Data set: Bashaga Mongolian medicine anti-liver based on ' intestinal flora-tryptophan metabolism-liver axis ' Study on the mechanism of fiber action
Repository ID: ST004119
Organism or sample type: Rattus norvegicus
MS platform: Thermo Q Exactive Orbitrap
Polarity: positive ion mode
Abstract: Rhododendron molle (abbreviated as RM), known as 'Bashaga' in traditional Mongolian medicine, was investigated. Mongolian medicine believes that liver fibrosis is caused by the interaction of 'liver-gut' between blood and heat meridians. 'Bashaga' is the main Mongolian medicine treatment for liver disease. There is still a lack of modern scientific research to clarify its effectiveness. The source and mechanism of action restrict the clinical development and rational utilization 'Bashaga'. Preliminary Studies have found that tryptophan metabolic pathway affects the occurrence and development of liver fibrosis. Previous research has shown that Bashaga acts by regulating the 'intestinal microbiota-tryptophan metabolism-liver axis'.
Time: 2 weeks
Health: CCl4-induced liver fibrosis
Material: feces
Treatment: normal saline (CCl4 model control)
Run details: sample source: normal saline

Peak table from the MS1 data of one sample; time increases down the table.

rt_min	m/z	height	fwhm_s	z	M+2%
4.70	387.2531	1.3e6	13	1	-
4.70	165.0913	7.2e5	9	-	-
4.70	455.3159	6.9e5	18	-	-
4.70	354.1912	5.9e5	9	-	-
4.70	421.3101	5.4e5	22	1	-
4.70	437.3051	2.9e5	9	-	-
4.70	323.2219	1.7e5	50	-	-
4.70	130.0654	1.3e5	9	-	-
4.73	405.2638	6.6e5	13	1	-
4.73	480.3531	4.0e5	11	-	-
4.73	261.1488	3.4e5	11	-	-
4.73	464.3203	2.6e5	13	-	-
4.73	112.5200	2.3e5	18	-	-
4.77	482.3304	1.7e6	11	1	-
4.81	423.2745	1.1e6	9	-	-
4.81	316.2849	7.3e5	22	-	-
4.81	419.1705	5.1e5	9	-	-
4.81	223.0967	3.1e5	9	-	-
4.81	121.0288	1.7e5	61	-	-
4.81	382.2223	1.7e5	17	-	-
4.84	439.3210	1.9e6	20	1	-
4.84	413.3741	1.2e6	11	-	-
4.84	475.3423	9.0e5	9	1	-
4.84	445.3051	8.0e5	9	-	-
4.84	313.2375	6.7e5	11	-	-
4.84	441.1522	3.8e5	9	-	-
4.84	382.3317	3.4e5	13	-	-
4.84	323.2583	2.9e5	31	-	-
4.84	393.3150	1.8e5	15	-	-
4.84	410.3267	1.5e5	15	-	-
4.84	405.3113	1.4e5	9	-	-
4.88	443.3524	1.9e6	9	1	-
4.88	437.3417	1.9e6	9	-	-
4.88	471.3474	1.4e6	11	1	-
4.88	617.3312	1.2e6	7	1	-
4.88	228.1961	1.1e6	11	-	-
4.88	453.3366	1.1e6	11	1	-
4.88	309.2789	1.0e6	11	-	-
4.88	491.3738	9.1e5	7	-	-
4.88	441.2828	8.8e5	9	1	-
4.88	513.3555	7.9e5	7	1	-
4.88	228.2688	7.7e5	18	1	-
4.88	353.2303	7.5e5	11	1	-
4.88	407.3311	7.2e5	11	1	-
4.88	593.3336	6.2e5	9	-	-
4.88	505.2984	5.2e5	9	-	-
4.88	232.1334	5.0e5	9	-	-
4.88	207.1747	4.5e5	11	-	-
4.88	414.1732	4.5e5	9	-	-
4.88	180.1022	4.5e5	9	-	-
4.88	397.3105	4.4e5	11	-	-
4.88	483.3167	3.8e5	11	-	-
4.88	416.1698	3.5e5	9	-	-
4.88	419.3313	3.3e5	11	-	-
4.88	461.3628	3.3e5	7	-	-
4.88	367.2822	3.2e5	7	-	-
4.88	193.1590	3.1e5	13	-	-
4.88	385.2372	2.9e5	11	-	-
4.88	225.0296	2.5e5	39	-	-
4.88	250.1779	2.4e5	9	-	-
4.88	112.5200	2.2e5	9	-	-
4.88	205.1589	2.2e5	43	-	-
4.88	424.3656	2.1e5	24	-	-
4.88	291.2685	2.1e5	7	-	-
4.88	477.3215	2.0e5	11	-	-
4.88	211.1695	1.7e5	7	-	-
4.88	515.3352	1.6e5	11	-	-
4.88	233.1901	1.6e5	29	-	-
4.88	231.1747	1.5e5	22	-	-
4.88	217.1591	1.5e5	18	-	-
4.88	336.2382	1.3e5	17	-	-
4.88	259.2057	1.2e5	20	-	-
4.88	395.3310	1.2e5	13	-	-
4.88	104.0308	1.2e5	61	-	-
4.92	383.2407	2.0e6	7	-	-
4.92	343.2482	1.0e6	7	-	-
4.92	293.2112	9.2e5	15	1	-
4.92	325.2375	8.8e5	13	-	-
4.92	688.3747	5.3e5	15	-	-
4.92	307.2270	4.8e5	15	-	-
4.92	311.2218	4.4e5	9	-	-
4.92	433.3316	4.3e5	13	-	-
4.92	184.0032	4.1e5	24	-	-
4.92	489.3583	3.4e5	11	-	-
4.92	485.3259	3.3e5	30	1	-
4.92	693.3301	3.2e5	13	-	-
4.92	467.3156	1.3e5	28	-	-
4.92	201.2360	1.2e5	9	-	-
4.95	412.2545	1.4e6	11	1	-
4.95	363.3008	8.5e5	11	1	-
4.95	439.3577	8.5e5	17	-	-
4.95	199.9756	4.9e5	46	-	-
4.95	381.3121	3.6e5	13	-	-
4.95	213.9831	2.4e5	52	-	-
4.95	174.9536	1.8e5	44	-	-
4.95	203.9714	1.6e5	39	-	-
4.95	351.2532	1.6e5	13	-	-
4.95	235.1331	1.4e5	13	-	-
4.99	298.2743	1.1e6	15	-	-
4.99	280.2636	8.7e5	15	-	-
4.99	441.3002	2.7e5	22	-	-
4.99	195.1020	2.5e5	15	-	-
4.99	412.2912	2.4e5	15	-	-
4.99	417.2462	1.6e5	9	-	-
4.99	461.2901	1.3e5	11	-	-
5.02	324.2018	1.7e6	9	-	-
5.02	653.2567	1.1e6	9	1	-
5.02	223.1331	8.8e5	11	-	-
5.02	329.1573	7.3e5	9	-	-
5.02	404.3273	5.9e5	11	-	-
5.02	295.1906	5.4e5	9	-	-
5.02	272.2585	5.3e5	9	-	-
5.02	312.2899	4.7e5	7	-	-
5.02	577.2413	4.7e5	7	-	-
5.02	307.1754	2.9e5	9	-	-
5.02	413.2364	2.0e5	20	-	-
5.02	398.3139	1.3e5	17	-	-
5.06	407.2795	8.6e5	11	-	-
5.06	438.3450	5.7e5	9	-	-
5.06	326.7035	2.2e5	15	-	-
5.10	110.5222	2.0e6	17	-	-
5.10	109.0229	1.5e6	17	-	-
5.10	514.3225	1.0e6	15	1	-
5.10	199.9881	9.5e5	42	-	-
5.10	111.5223	6.7e5	65	-	-
5.10	423.3625	6.2e5	11	-	-
5.10	451.3173	5.2e5	9	-	-
5.10	519.2777	4.3e5	15	-	-
5.10	112.5200	3.2e5	13	-	-
5.10	130.5335	2.8e5	65	-	-
5.10	180.9900	2.7e5	33	-	-
5.10	437.3029	2.5e5	11	-	-
5.10	224.0117	2.3e5	30	-	-
5.10	159.9694	1.9e5	35	-	-
5.10	409.3468	1.8e5	20	-	-
5.10	602.4109	1.4e5	17	-	-
5.10	166.9833	1.4e5	46	-	-
5.13	307.2633	2.7e5	11	-	-
5.17	329.2687	6.8e5	11	-	-
5.17	369.2618	6.4e5	11	-	-
5.17	297.2425	5.2e5	13	-	-
5.17	347.2791	4.4e5	11	-	-
5.17	209.0598	1.8e5	11	-	-
5.17	236.1728	1.6e5	59	-	-
5.17	115.0757	1.2e5	17	-	-
5.21	275.2007	2.0e6	9	1	-
5.21	281.2476	1.8e6	6	-	-
5.21	279.2319	1.6e6	13	1	-
5.21	175.1483	1.4e6	9	-	-
5.21	135.1170	1.4e6	9	-	-
5.21	300.2898	1.4e6	13	-	-
5.21	243.2109	1.1e6	9	-	-
5.21	221.1173	1.0e6	9	-	-
5.21	321.2578	1.0e6	9	-	-
5.21	247.1694	1.0e6	9	-	-
5.21	189.1639	1.0e6	9	-	-
5.21	118.0655	9.5e5	15	-	-
5.21	207.1382	8.8e5	9	-	-
5.21	263.2370	8.3e5	9	-	-
5.21	147.1170	8.0e5	9	-	-
5.21	299.2582	7.7e5	11	-	-
5.21	355.1907	7.6e5	9	-	-
5.21	203.1797	7.1e5	9	-	-
5.21	195.1382	6.5e5	9	-	-
5.21	149.1327	6.5e5	9	-	-
5.21	289.2162	6.4e5	9	-	-
5.21	215.1795	6.1e5	9	-	-
5.21	133.1014	5.9e5	11	-	-
5.21	488.2457	5.6e5	9	-	-
5.21	181.1225	5.4e5	9	-	-
5.21	229.1951	5.2e5	9	-	-
5.21	447.2190	5.2e5	9	-	-
5.21	475.3410	5.1e5	11	-	-
5.21	201.1639	5.0e5	11	-	-
5.21	261.1849	5.0e5	9	-	-
5.21	163.1482	4.7e5	9	-	-
5.21	121.1015	4.7e5	9	-	-
5.21	501.3196	4.6e5	9	-	-
5.21	203.1431	4.4e5	9	-	-
5.21	233.1538	4.1e5	9	-	-
5.21	119.0859	3.4e5	11	-	-
5.21	257.2264	3.4e5	6	-	-
5.21	301.2161	3.2e5	9	-	-
5.21	445.2946	3.2e5	15	-	-
5.21	394.2952	3.1e5	17	-	-
5.21	193.1225	3.0e5	11	-	-
5.21	459.3104	2.8e5	33	-	-
5.21	417.3366	2.6e5	13	-	-
5.21	169.1225	2.5e5	6	-	-
5.21	203.1066	2.5e5	17	-	-
5.21	145.1014	2.5e5	13	-	-
5.21	151.1119	2.3e5	11	-	-
5.21	291.2321	2.2e5	9	-	-
5.21	191.1068	2.1e5	13	-	-
5.21	105.0704	2.1e5	15	-	-
5.21	131.0857	2.0e5	13	-	-
5.21	167.1068	1.9e5	17	-	-
5.21	151.0753	1.8e5	9	-	-
5.21	217.1953	1.6e5	19	-	-
5.21	177.1276	1.5e5	13	-	-
5.21	428.3246	1.5e5	30	-	-
5.21	136.0620	1.4e5	96	-	-
5.24	158.1541	1.5e6	9	-	-
5.24	295.2268	9.4e5	9	1	-
5.24	412.2331	9.4e5	26	-	-
5.24	148.1334	9.3e5	13	-	-
5.24	125.9865	8.9e5	11	-	-
5.24	412.2460	8.5e5	9	-	-
5.24	309.2423	8.2e5	13	-	-
5.24	123.0406	8.1e5	11	-	-
5.24	367.2458	8.1e5	13	-	-
5.24	487.2379	7.6e5	11	-	-
5.24	426.2333	7.1e5	11	-	-
5.24	584.3276	6.5e5	9	1	-
5.24	487.3042	6.2e5	9	-	-
5.24	517.3508	5.9e5	6	-	-
5.24	533.3451	5.6e5	6	-	-
5.24	430.2627	5.6e5	6	-	-
5.24	151.0355	5.3e5	9	-	-
5.24	457.2957	5.2e5	11	-	-
5.24	487.3414	5.1e5	11	-	-
5.24	269.1747	5.0e5	9	-	-
5.24	409.2567	4.8e5	15	-	-
5.24	531.3665	4.6e5	11	-	-
5.24	445.3316	4.5e5	9	-	-
5.24	302.2689	4.5e5	9	-	-
5.24	589.2827	4.4e5	9	-	-
5.24	593.3327	4.3e5	15	-	-
5.24	270.2794	3.9e5	6	-	-
5.24	429.3003	3.8e5	11	-	-
5.24	443.3159	3.8e5	15	-	-
5.24	459.3469	3.6e5	9	-	-
5.24	529.3504	3.6e5	11	-	-
5.24	399.3258	3.6e5	11	-	-
5.24	223.1693	3.5e5	9	-	-
5.24	154.0051	3.4e5	9	-	-
5.24	448.3903	3.4e5	11	-	-
5.24	513.3556	3.4e5	6	-	-
5.24	431.1888	3.3e5	9	-	-
5.24	415.3209	3.3e5	22	-	-
5.24	499.3038	3.2e5	9	-	-
5.24	362.3264	3.2e5	6	-	-
5.24	469.3314	3.1e5	11	-	-
5.24	220.1545	2.9e5	33	-	-
5.24	278.1964	2.9e5	9	-	-
5.24	603.3646	2.7e5	17	-	-
5.24	164.0670	2.7e5	37	-	-
5.24	440.2653	2.6e5	11	-	-
5.24	385.2742	2.6e5	9	-	-
5.24	187.1484	2.6e5	11	-	-
5.24	305.2474	2.6e5	11	-	-
5.24	545.3232	2.5e5	19	-	-
5.24	442.3404	2.5e5	13	-	-
5.24	424.3904	2.5e5	11	-	-
5.24	364.2331	2.4e5	11	-	-
5.24	403.2476	2.4e5	15	-	-
5.24	244.2273	2.3e5	30	-	-
5.24	531.3297	2.3e5	11	-	-
5.24	443.2789	2.3e5	6	-	-
5.24	439.2848	2.2e5	22	-	-
5.24	545.3458	2.1e5	11	-	-
5.24	503.3359	2.1e5	13	-	-
5.24	208.0395	1.9e5	9	-	-
5.24	208.0606	1.8e5	11	-	-
5.24	251.1643	1.7e5	15	-	-
5.24	519.3664	1.5e5	9	-	-
5.24	375.2523	1.4e5	15	-	-
5.24	547.3247	1.3e5	26	-	-
5.28	407.3274	1.9e6	9	1	-
5.28	139.0180	1.7e6	11	-	-
5.28	335.2582	1.4e6	9	-	-
5.28	425.3401	9.7e5	13	-	-
5.28	421.3465	7.3e5	20	-	-
5.28	658.3280	6.5e5	9	-	-
5.28	663.2833	2.9e5	11	-	-
5.28	180.0447	1.9e5	30	-	-
5.28	138.0551	1.9e5	158	-	-
5.28	505.3148	1.7e5	13	-	-
5.28	747.4190	1.7e5	13	-	-
5.28	473.2897	1.6e5	28	-	-
5.28	369.2429	1.3e5	13	-	-
5.31	482.3303	1.1e6	9	-	-
5.31	225.1486	8.6e5	9	-	-
5.31	455.3159	6.4e5	15	1	-
5.31	177.1640	4.1e5	15	-	-
5.31	120.0811	1.5e5	11	-	-
5.31	283.1494	1.2e5	26	-	-
5.35	651.2836	1.5e6	9	1	43
5.35	558.3849	1.4e6	15	1	-
5.35	435.3258	9.8e5	11	1	-
5.35	621.3528	9.7e5	13	-	-
5.35	305.1856	6.7e5	9	-	-
5.35	318.1594	5.7e5	9	-	-
5.35	413.3051	5.4e5	11	-	-
5.35	346.6588	4.6e5	9	-	-
5.35	563.3395	2.4e5	13	-	-
5.35	395.2949	2.3e5	30	-	-
5.35	186.2219	2.2e5	30	-	-
5.35	405.2635	1.7e5	22	-	-
5.35	245.1539	1.4e5	11	-	-
5.38	473.3265	1.1e6	11	1	-
5.38	211.0966	5.4e5	9	-	-
5.38	249.1850	4.0e5	15	-	-
5.38	221.1901	1.3e5	9	-	-
5.42	427.1730	1.5e6	11	1	-
5.42	167.0705	1.4e6	11	-	-
5.42	330.3002	1.2e6	11	-	-
5.42	252.1231	8.9e5	9	-	-
5.42	193.0862	6.5e5	15	-	-
5.42	327.2685	4.8e5	9	-	-
5.42	281.2114	4.0e5	9	-	-
5.42	112.5201	2.6e5	33	-	-
5.46	413.2665	4.1e5	9	-	-
5.46	315.2322	1.4e5	17	-	-
5.46	116.0710	1.2e5	80	-	-
5.46	123.0443	1.2e5	22	-	-
5.49	256.1460	1.9e6	9	2	-
5.49	475.2520	1.5e6	9	-	-
5.49	403.2959	1.4e6	6	1	-
5.49	421.3066	1.0e6	9	1	-
5.49	448.3249	9.4e5	13	-	-
5.49	107.0861	8.5e5	13	-	-
5.49	277.1800	7.3e5	9	-	-
5.49	466.3358	7.3e5	11	1	-
5.49	501.3209	6.3e5	9	-	-
5.49	285.6457	5.1e5	6	-	-
5.49	264.1323	5.1e5	9	-	-
5.49	449.3276	4.7e5	9	-	-
5.49	159.1171	4.6e5	11	-	-
5.49	132.0810	4.5e5	15	-	-
5.49	225.6083	3.9e5	6	-	-
5.49	262.1440	3.4e5	9	-	-
5.49	473.3634	3.4e5	11	-	-
5.49	483.3105	3.1e5	9	-	-
5.49	414.2995	3.0e5	9	-	-
5.49	276.6594	2.5e5	9	-	-
5.49	309.2061	2.5e5	11	-	-
5.49	145.1014	2.3e5	17	-	-
5.49	214.2168	2.1e5	13	-	-
5.49	263.1643	2.1e5	9	-	-
5.49	407.2797	1.8e5	11	-	-
5.49	557.3410	1.7e5	9	-	-
5.49	235.6326	1.7e5	9	-	-
5.49	519.3666	1.6e5	9	-	-
5.49	489.3577	1.6e5	11	-	-
5.49	531.3300	1.5e5	59	-	-
5.49	533.3456	1.5e5	24	-	-
5.49	423.2898	1.4e5	15	-	-
5.49	229.1436	1.4e5	15	-	-
5.49	317.2106	1.3e5	33	-	-
5.53	226.1228	2.0e6	6	-	-
5.53	351.3372	1.3e6	6	-	-
5.53	156.1205	8.1e5	74	-	-
5.53	470.3322	4.8e5	13	-	-
5.53	487.3419	4.8e5	13	-	-
5.53	469.3316	4.7e5	13	-	-
5.53	464.3202	4.2e5	22	1	-
5.53	388.3060	3.8e5	13	-	-
5.53	399.2130	3.4e5	9	-	-
5.53	451.3210	2.3e5	11	-	-
5.53	244.6381	2.0e5	11	-	-
5.53	333.2058	1.9e5	15	-	-
5.53	201.2352	1.3e5	39	-	-
5.53	324.2017	1.3e5	22	-	-
5.57	337.2525	8.6e5	11	1	50
5.57	172.1697	2.4e5	13	-	-
5.57	301.2531	1.7e5	17	-	-
5.60	572.3644	1.7e6	9	1	-
5.60	315.2532	1.6e6	9	-	-
5.60	337.2352	1.6e6	9	-	-
5.60	356.2796	1.5e6	7	-	-
5.60	382.2437	1.3e6	11	1	-
5.60	155.9938	9.1e5	9	-	-
5.60	389.2687	8.5e5	11	-	-
5.60	396.3111	8.2e5	9	-	-
5.60	582.3427	8.1e5	9	-	-
5.60	153.0112	7.4e5	82	-	-
5.60	397.1626	6.6e5	9	-	-
5.60	577.3198	5.9e5	9	-	-
5.60	415.2116	5.5e5	9	-	-
5.60	261.2215	4.8e5	9	-	-
5.60	316.3210	4.4e5	9	-	-
5.60	387.1992	4.1e5	11	-	-
5.60	137.0599	3.8e5	13	-	-
5.60	383.3270	3.7e5	9	-	-
5.60	642.3692	3.7e5	24	-	-
5.60	167.9822	3.1e5	15	-	-
5.60	222.1126	2.9e5	9	-	-
5.60	437.3051	2.7e5	15	-	-
5.60	170.9809	2.4e5	30	-	-
5.60	555.3371	1.8e5	11	-	-
5.60	513.3195	1.8e5	11	-	-
5.60	137.9876	1.6e5	22	-	-
5.60	180.0811	1.5e5	11	-	-
5.60	336.2381	1.4e5	106	-	-
5.60	363.2895	1.3e5	9	-	-
5.60	422.2752	1.2e5	28	-	-
5.64	263.2372	7.3e5	17	-	-
5.64	332.3160	6.5e5	9	-	-
5.64	385.2374	5.9e5	9	-	-
